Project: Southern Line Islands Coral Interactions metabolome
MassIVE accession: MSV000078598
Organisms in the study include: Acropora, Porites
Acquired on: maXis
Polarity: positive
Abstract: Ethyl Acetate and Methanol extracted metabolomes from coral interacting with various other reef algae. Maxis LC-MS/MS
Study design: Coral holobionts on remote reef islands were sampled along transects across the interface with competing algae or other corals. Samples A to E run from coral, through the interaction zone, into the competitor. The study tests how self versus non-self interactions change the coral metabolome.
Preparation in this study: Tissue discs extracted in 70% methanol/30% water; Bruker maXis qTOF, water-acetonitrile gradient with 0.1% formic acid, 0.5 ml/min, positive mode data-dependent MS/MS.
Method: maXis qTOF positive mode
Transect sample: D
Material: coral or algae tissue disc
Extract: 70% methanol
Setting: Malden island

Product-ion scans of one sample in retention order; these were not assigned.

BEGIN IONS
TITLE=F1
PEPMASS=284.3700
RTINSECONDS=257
178.115 44
184.159 100
185.162 50
198.180 58
218.979 41
219.117 41
231.007 60
240.236 69
266.236 43
268.249 41
END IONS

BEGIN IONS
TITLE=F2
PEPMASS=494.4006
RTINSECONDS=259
177.163 78
269.190 77
308.164 78
335.923 80
373.203 80
375.112 98
378.981 77
380.467 100
408.005 87
415.006 88
END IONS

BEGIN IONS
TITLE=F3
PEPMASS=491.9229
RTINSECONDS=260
144.113 72
166.125 85
233.196 65
254.212 65
345.235 84
385.945 65
386.673 61
395.027 67
412.169 100
413.042 72
END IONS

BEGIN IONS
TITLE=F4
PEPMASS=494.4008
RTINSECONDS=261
124.117 74
133.115 100
166.128 71
243.223 70
387.946 60
398.019 64
404.042 73
415.128 66
453.467 73
456.558 77
END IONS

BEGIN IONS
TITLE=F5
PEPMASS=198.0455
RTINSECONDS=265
117.008 55
120.984 50
132.936 44
135.994 47
136.997 48
140.996 100
157.013 82
175.020 55
176.031 43
193.023 44
END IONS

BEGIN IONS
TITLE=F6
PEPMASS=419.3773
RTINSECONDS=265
119.084 91
149.063 89
204.089 93
217.964 88
243.248 84
251.736 77
262.102 75
306.953 75
322.117 93
327.927 100
END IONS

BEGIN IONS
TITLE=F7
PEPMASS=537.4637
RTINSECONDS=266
218.025 34
419.988 31
445.026 26
463.025 30
471.237 28
479.369 32
518.387 26
524.974 43
535.493 27
537.464 100
END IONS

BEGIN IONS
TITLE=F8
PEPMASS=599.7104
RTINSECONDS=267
348.385 42
370.979 45
394.975 51
412.055 50
463.307 61
512.598 63
524.013 58
597.473 47
597.576 44
599.709 100
END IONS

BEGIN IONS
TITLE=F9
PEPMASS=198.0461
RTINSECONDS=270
95.075 34
107.019 37
117.003 36
120.981 32
134.107 32
138.988 100
140.994 35
157.000 79
157.997 45
171.070 33
END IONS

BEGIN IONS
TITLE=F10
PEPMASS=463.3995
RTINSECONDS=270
117.098 27
158.118 55
171.161 31
211.204 31
273.251 28
319.325 100
337.346 67
405.380 28
410.263 29
412.408 49
END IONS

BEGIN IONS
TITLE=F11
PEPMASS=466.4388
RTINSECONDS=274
172.165 34
211.205 43
213.219 32
227.206 49
229.214 46
241.252 29
319.321 54
337.342 100
412.391 77
413.396 44
END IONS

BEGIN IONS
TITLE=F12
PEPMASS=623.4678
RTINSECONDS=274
133.115 36
236.096 41
301.237 59
302.235 35
439.358 37
448.223 34
500.367 100
501.368 55
518.496 37
621.476 53
END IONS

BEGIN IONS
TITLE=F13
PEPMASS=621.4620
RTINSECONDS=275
245.205 31
299.212 49
301.228 100
305.228 48
317.227 26
468.015 26
484.348 27
499.376 31
499.924 31
621.467 87
END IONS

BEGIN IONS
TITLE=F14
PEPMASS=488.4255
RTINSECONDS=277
117.102 27
181.092 23
234.154 28
303.992 25
337.340 25
413.377 43
422.333 27
448.012 28
470.407 31
488.425 100
END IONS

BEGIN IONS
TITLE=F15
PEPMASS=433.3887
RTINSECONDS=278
120.109 27
162.178 24
221.984 24
260.988 25
276.128 22
299.977 25
330.925 27
344.961 26
368.981 22
433.394 100
END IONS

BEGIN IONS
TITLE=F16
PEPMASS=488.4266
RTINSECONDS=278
133.115 17
221.167 16
340.899 18
356.235 18
377.166 16
410.968 16
452.764 18
470.418 17
486.416 16
488.428 100
END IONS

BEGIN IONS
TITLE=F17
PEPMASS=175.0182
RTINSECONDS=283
107.019 33
111.004 42
115.998 41
132.945 48
138.984 38
140.980 47
148.100 49
155.024 48
157.008 100
175.022 42
END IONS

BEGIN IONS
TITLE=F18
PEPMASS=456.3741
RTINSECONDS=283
102.089 84
192.208 85
356.979 87
364.164 80
372.810 76
381.049 75
390.294 87
413.661 85
453.845 100
454.320 82
END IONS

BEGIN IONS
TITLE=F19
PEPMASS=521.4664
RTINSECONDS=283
206.202 24
235.090 21
289.171 22
311.155 26
344.366 31
357.178 21
474.353 22
504.362 22
519.462 22
521.461 100
END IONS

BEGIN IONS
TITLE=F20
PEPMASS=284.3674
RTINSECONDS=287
105.094 51
125.968 49
139.092 74
163.990 53
182.165 56
184.167 100
217.001 76
223.211 52
226.995 51
240.178 62
END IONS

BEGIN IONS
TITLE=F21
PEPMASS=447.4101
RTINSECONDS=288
123.149 8
133.107 12
187.191 7
215.228 7
251.001 8
273.916 7
324.913 9
359.024 9
360.954 7
447.410 100
END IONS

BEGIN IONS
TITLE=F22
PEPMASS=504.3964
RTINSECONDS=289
250.185 32
331.306 27
352.323 28
353.086 26
397.968 27
454.422 27
473.443 27
486.389 25
491.164 29
504.396 100
END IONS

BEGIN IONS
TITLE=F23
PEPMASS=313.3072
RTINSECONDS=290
105.098 26
131.068 29
185.176 41
196.157 25
225.973 27
233.208 28
249.056 28
268.283 51
276.975 36
313.308 100
END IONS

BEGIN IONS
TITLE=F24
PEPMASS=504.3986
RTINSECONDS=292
229.102 71
290.232 76
328.995 72
344.724 79
374.211 76
389.048 100
391.384 78
429.984 83
448.374 79
460.813 93
END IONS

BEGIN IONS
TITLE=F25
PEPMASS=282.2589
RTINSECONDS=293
78.086 13
121.091 12
121.131 14
135.144 15
155.963 13
184.160 100
185.162 46
212.196 21
213.188 14
230.979 16
END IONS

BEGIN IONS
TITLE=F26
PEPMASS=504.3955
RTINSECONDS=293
205.049 36
231.149 36
269.141 38
269.210 36
322.936 47
349.088 46
404.170 37
424.389 42
455.156 36
504.401 100
END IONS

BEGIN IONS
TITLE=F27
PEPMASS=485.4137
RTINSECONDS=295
146.132 53
304.083 47
359.288 56
385.828 46
412.393 93
430.407 100
431.413 49
445.026 49
453.421 45
485.413 67
END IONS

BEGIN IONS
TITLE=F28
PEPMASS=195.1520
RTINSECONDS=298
58.064 37
135.084 36
135.100 36
138.985 36
150.830 42
151.080 41
157.014 41
158.140 32
175.016 100
175.037 33
END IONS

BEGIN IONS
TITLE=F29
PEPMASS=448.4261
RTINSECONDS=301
267.761 81
281.262 93
304.291 79
331.295 88
345.113 84
348.671 98
364.776 90
370.179 91
406.478 84
417.394 100
END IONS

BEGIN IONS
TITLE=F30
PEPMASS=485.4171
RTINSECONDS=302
188.159 49
232.212 49
337.336 66
373.772 50
400.939 55
412.396 100
413.403 84
430.408 83
443.431 50
448.455 53
END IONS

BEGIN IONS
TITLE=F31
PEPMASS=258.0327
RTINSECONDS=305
123.149 44
126.158 44
174.135 71
187.976 51
188.077 45
217.002 100
220.120 46
223.199 45
236.990 48
243.009 47
END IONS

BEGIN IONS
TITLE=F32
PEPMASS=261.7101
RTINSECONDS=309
114.013 100
147.007 37
196.108 35
199.129 37
199.191 35
218.128 39
231.203 49
237.010 39
245.004 48
252.963 39
END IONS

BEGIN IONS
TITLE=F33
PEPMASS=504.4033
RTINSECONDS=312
202.234 16
279.186 17
290.710 19
304.194 16
311.215 18
324.110 18
406.908 19
445.374 19
484.394 17
504.398 100
END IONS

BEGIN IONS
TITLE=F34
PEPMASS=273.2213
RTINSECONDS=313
107.112 55
114.015 39
184.134 42
203.155 39
205.168 41
214.087 45
222.189 67
226.824 43
235.015 62
244.200 100
END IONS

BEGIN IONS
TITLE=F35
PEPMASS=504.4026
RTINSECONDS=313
245.120 27
278.189 28
336.927 35
363.139 28
398.985 26
399.912 32
444.371 28
453.501 27
502.577 28
504.395 100
END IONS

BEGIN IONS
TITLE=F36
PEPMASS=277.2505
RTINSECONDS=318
126.073 41
127.036 58
133.134 38
162.962 41
198.982 71
199.987 44
201.128 100
216.993 54
235.016 41
237.176 42
END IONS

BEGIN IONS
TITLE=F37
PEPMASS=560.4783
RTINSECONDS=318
104.131 77
200.942 87
216.992 79
250.246 79
324.777 100
366.995 79
386.297 100
429.122 85
449.872 83
465.435 81
END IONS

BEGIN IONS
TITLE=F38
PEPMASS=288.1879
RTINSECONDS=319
139.033 36
175.957 40
179.124 36
183.120 100
194.808 39
201.133 52
222.204 34
229.213 37
237.162 36
247.103 34
END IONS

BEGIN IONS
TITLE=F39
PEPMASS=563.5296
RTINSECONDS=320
236.233 10
278.249 8
316.919 9
319.315 12
336.273 8
400.063 8
411.002 8
431.976 10
542.573 9
563.528 100
END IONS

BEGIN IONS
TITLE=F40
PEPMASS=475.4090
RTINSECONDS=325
125.139 40
226.066 31
250.245 100
251.244 31
282.184 32
302.959 31
332.993 38
353.187 35
429.394 31
473.461 34
END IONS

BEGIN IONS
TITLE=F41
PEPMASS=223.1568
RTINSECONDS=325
105.098 100
121.132 38
126.980 38
128.953 36
140.993 72
143.977 56
157.015 62
167.125 44
170.100 40
185.019 38
END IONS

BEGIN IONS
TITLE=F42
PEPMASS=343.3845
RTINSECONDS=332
137.136 21
152.131 21
159.115 17
224.205 17
231.055 19
240.293 100
245.033 17
298.004 18
322.954 17
335.967 20
END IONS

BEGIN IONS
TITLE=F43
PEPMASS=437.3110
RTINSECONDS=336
132.086 32
162.122 29
175.084 29
252.992 32
278.206 28
286.116 29
333.261 30
349.352 29
435.354 34
437.313 100
END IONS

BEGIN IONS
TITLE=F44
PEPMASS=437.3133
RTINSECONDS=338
110.134 19
126.123 20
208.092 23
227.193 22
250.242 19
254.190 19
287.110 19
342.931 19
367.831 21
437.310 100
END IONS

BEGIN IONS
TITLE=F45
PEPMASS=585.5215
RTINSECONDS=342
160.164 39
179.184 35
184.129 31
349.369 41
388.052 40
397.793 34
423.431 100
424.441 31
484.017 36
503.593 38
END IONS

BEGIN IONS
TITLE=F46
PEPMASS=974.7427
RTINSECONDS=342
289.219 34
307.236 38
339.240 50
512.909 35
584.958 37
643.568 33
876.452 100
887.566 36
905.331 35
910.339 37
END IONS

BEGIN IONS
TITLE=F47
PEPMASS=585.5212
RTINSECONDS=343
121.130 50
273.189 48
314.715 49
331.347 64
349.373 55
375.255 47
423.427 78
425.480 100
457.929 56
490.921 47
END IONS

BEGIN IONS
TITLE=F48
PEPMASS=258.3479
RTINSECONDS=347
73.947 51
133.126 100
145.073 53
146.135 71
154.136 54
174.171 50
175.160 50
182.146 51
191.007 50
256.148 50
END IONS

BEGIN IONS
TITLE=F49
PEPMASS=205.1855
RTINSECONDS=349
107.004 45
107.121 47
115.080 40
121.014 38
121.121 44
122.999 39
130.108 38
132.093 47
142.113 38
175.033 100
END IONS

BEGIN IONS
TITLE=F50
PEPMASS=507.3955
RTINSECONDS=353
132.136 25
212.097 14
225.145 14
241.218 15
277.185 14
308.982 13
323.272 14
364.371 12
400.792 14
507.392 100
END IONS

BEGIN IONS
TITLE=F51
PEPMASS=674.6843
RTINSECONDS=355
135.084 32
157.063 33
225.214 32
307.215 36
339.421 100
437.314 35
468.157 33
518.695 34
569.778 44
639.545 53
END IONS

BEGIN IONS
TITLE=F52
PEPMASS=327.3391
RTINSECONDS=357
109.100 52
126.073 58
147.046 51
147.161 57
183.119 60
209.171 100
219.108 52
233.023 52
279.007 67
291.977 51
END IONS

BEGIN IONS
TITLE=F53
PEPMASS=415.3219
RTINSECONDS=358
119.117 100
171.114 37
185.038 35
274.955 36
276.694 45
287.968 39
303.268 37
319.241 36
322.682 34
331.741 34
END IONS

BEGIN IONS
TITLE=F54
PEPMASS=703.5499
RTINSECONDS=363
131.118 18
141.106 18
267.286 19
437.208 18
437.313 100
438.313 41
439.315 32
454.303 19
608.074 23
701.563 20
END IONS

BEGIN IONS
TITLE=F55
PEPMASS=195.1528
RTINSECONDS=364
105.030 34
111.006 34
121.060 100
121.095 37
138.991 59
157.007 29
157.033 38
170.087 30
175.023 37
193.064 30
END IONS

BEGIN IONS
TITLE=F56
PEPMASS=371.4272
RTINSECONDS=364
106.100 16
109.126 14
129.129 16
137.101 16
156.077 17
268.334 100
269.339 40
279.123 15
280.992 14
314.980 14
END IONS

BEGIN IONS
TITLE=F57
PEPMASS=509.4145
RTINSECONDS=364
123.074 26
128.109 36
164.973 28
238.244 25
241.163 27
244.046 26
279.192 28
324.956 26
406.121 26
509.411 100
END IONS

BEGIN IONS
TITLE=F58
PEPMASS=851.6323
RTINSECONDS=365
256.123 21
293.288 22
355.345 20
431.314 21
437.314 100
438.313 28
439.336 23
576.411 22
641.928 23
702.531 20
END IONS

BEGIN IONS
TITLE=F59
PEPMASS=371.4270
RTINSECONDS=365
93.092 27
131.036 37
133.136 25
135.841 32
137.078 26
143.054 27
159.985 26
180.100 34
268.334 100
308.979 29
END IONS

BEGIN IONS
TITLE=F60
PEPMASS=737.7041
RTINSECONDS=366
104.133 15
225.196 15
267.182 12
327.217 15
364.369 13
401.398 13
514.786 13
525.869 14
552.938 14
737.701 100
END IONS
